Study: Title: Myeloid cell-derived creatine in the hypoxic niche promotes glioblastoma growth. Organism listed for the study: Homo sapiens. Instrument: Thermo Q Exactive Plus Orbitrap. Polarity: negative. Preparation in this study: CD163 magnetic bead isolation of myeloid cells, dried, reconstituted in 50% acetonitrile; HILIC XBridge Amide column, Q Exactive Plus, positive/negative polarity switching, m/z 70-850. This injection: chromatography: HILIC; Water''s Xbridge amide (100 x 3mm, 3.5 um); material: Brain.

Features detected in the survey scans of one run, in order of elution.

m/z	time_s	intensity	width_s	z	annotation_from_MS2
121.029	878	4.6e6	84	-
60.017	878	3.9e6	33	-
305.069	884	3.8e6	10	2
96.970	886	1.2e7	8	-
74.025	888	3.8e6	14	-
109.004	890	3.8e6	33	-
60.017	896	3.8e6	8	-
74.025	899	3.7e6	39	-
173.104	901	2.0e8	17	1	C6H14N4O2 [M-H]-
131.083	901	2.8e7	19	1
347.216	901	1.2e7	14	1
114.056	901	5.5e6	31	-
271.081	901	3.8e6	23	1
116.072	905	9.2e6	49	-	C5H10NO2-
114.056	905	5.1e6	10	-
96.969	907	7.4e6	12	-
112.052	911	6.7e6	8	-
96.969	913	7.7e6	10	-
128.035	915	6.0e6	43	-
89.024	917	2.5e7	8	-
121.029	917	4.4e6	17	-
319.063	919	3.7e6	17	1
243.075	919	3.6e6	21	-
145.098	921	5.3e8	19	1
146.101	921	3.6e7	17	1
241.086	921	6.2e6	15	1
145.104	923	4.0e6	19	-
96.970	930	9.3e6	39	-
121.029	930	4.0e6	14	-
116.072	932	8.6e6	33	-	C5H10NO2-
114.056	940	4.8e6	17	-
60.017	940	3.9e6	12	-
88.040	944	7.5e6	52	-
60.017	946	3.8e6	14	-
74.025	952	3.5e6	23	-
89.024	958	1.8e7	10	-
96.970	958	9.6e6	35	-
109.004	958	3.4e6	10	-
88.040	960	6.7e6	16	-
116.072	967	7.7e6	29	-	C5H10NO2-
141.017	973	5.6e6	89	-
74.025	975	3.4e6	27	-
60.017	981	3.9e6	37	-
128.035	983	5.6e6	31	-
88.040	987	6.9e6	20	-
89.024	989	1.8e7	33	-
116.072	995	7.1e6	23	-	C5H10NO2-
112.052	997	6.9e6	29	-
128.035	997	5.3e6	23	-
109.004	1008	3.3e6	51	-
89.024	1014	1.8e7	20	-
88.040	1020	6.0e6	22	-
96.970	1024	8.2e6	37	-
128.035	1034	5.2e6	71	-
89.024	1040	1.7e7	18	-
88.040	1040	5.8e6	45	-
60.017	1048	4.0e6	80	-
89.024	1057	1.7e7	8	-
96.970	1059	7.5e6	10	-
60.017	1071	3.7e6	6	-
109.004	1083	3.3e6	31	-
116.072	1085	5.9e6	37	-	C5H10NO2-
128.035	1093	4.9e6	24	-
60.017	1093	3.6e6	10	-
109.004	1099	3.4e6	16	-
96.970	1108	7.3e6	12	-
89.024	1112	1.9e7	12	-
89.024	1128	2.0e7	22	-
128.035	1132	4.6e6	8	-
